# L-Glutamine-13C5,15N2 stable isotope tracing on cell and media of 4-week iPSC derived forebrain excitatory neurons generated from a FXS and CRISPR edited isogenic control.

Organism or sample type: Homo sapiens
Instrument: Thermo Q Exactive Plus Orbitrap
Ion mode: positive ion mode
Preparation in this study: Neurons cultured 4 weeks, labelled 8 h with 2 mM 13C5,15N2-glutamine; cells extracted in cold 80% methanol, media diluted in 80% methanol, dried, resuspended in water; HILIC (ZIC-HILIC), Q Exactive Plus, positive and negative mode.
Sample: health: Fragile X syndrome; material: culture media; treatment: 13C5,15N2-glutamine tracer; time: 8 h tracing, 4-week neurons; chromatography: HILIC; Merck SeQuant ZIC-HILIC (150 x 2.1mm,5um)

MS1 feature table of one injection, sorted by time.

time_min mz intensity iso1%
11.31 142.098 4.7e4 -
11.31 178.108 4.6e4 -
11.31 142.026 4.3e4 -
11.31 232.170 4.2e4 -
11.31 188.092 3.9e4 -
11.31 285.200 3.6e4 -
11.33 98.080 4.7e4 -
11.33 154.061 4.1e4 -
11.36 281.939 7.2e4 -
11.36 135.117 3.6e4 -
11.38 113.060 5.8e4 -
11.38 192.138 4.3e4 -
11.38 126.078 4.2e4 -
11.38 195.113 3.7e4 -
11.38 117.139 3.7e4 -
11.38 235.180 3.6e4 -
11.40 428.275 2.0e5 -
11.40 122.081 1.9e5 -
11.40 205.004 6.0e4 -
11.40 111.075 5.9e4 -
11.40 108.045 5.9e4 -
11.40 165.102 5.7e4 -
11.40 172.112 5.1e4 -
11.40 159.100 4.8e4 -
11.40 185.184 4.2e4 -
11.40 709.789 4.1e4 -
11.40 145.934 3.8e4 -
11.40 97.065 3.4e4 -
11.40 154.134 3.3e4 -
11.43 369.250 2.1e5 -
11.43 185.129 1.1e5 -
11.43 424.102 9.4e4 -
11.43 115.070 4.8e4 -
11.43 260.072 4.5e4 -
11.43 168.123 4.5e4 -
11.43 110.097 4.0e4 -
11.45 115.087 3.4e5 -
11.45 313.176 5.8e4 -
11.45 228.171 4.8e4 -
11.45 239.106 4.4e4 -
11.45 184.108 4.4e4 -
11.45 127.123 4.1e4 -
11.45 206.190 4.0e4 -
11.48 133.097 7.6e5 7
11.48 158.922 7.7e4 -
11.48 406.949 5.0e4 -
11.48 150.066 4.8e4 -
11.48 200.165 4.0e4 -
11.50 137.107 5.4e4 -
11.50 183.113 4.7e4 -
11.50 272.185 4.5e4 -
11.50 238.180 3.8e4 -
11.50 221.017 3.7e4 -
11.50 126.075 3.6e4 -
11.52 185.165 4.2e4 -
11.52 398.232 3.8e4 -
11.52 203.184 3.4e4 -
11.55 167.107 5.0e4 -
11.55 132.056 4.4e4 -
11.57 357.249 7.9e4 -
11.57 74.099 7.2e4 -
11.57 186.197 5.3e4 -
11.57 135.117 5.0e4 -
11.57 119.090 5.0e4 -
11.57 179.129 4.7e4 -
11.57 228.123 4.2e4 -
11.57 389.345 4.1e4 -
11.57 133.101 3.8e4 -
11.57 161.082 3.7e4 -
11.57 214.217 3.3e4 -
11.60 322.874 6.8e4 -
11.60 173.092 5.0e4 -
11.60 280.162 4.6e4 -
11.60 142.061 4.3e4 -
11.62 217.950 9.7e4 -
11.62 322.965 7.2e4 -
11.62 281.164 5.9e4 -
11.62 82.014 5.9e4 -
11.62 188.129 5.3e4 -
11.62 707.166 4.5e4 -
11.62 212.165 4.1e4 -
11.62 279.102 4.1e4 -
11.62 354.036 3.7e4 -
11.65 142.948 6.3e5 -
11.65 406.145 7.0e4 -
11.65 297.242 4.4e4 -
11.67 164.930 3.7e5 -
11.67 242.999 9.8e4 -
11.67 200.128 5.6e4 -
11.67 278.881 5.5e4 -
11.67 309.227 5.2e4 -
11.67 200.237 4.3e4 -
11.67 192.138 3.8e4 -
11.69 340.884 7.0e4 -
11.69 165.077 6.2e4 -
11.69 828.255 4.4e4 -
11.69 326.280 4.4e4 -
11.72 297.916 5.6e4 -
11.72 400.244 4.7e4 -
11.72 171.077 4.5e4 -
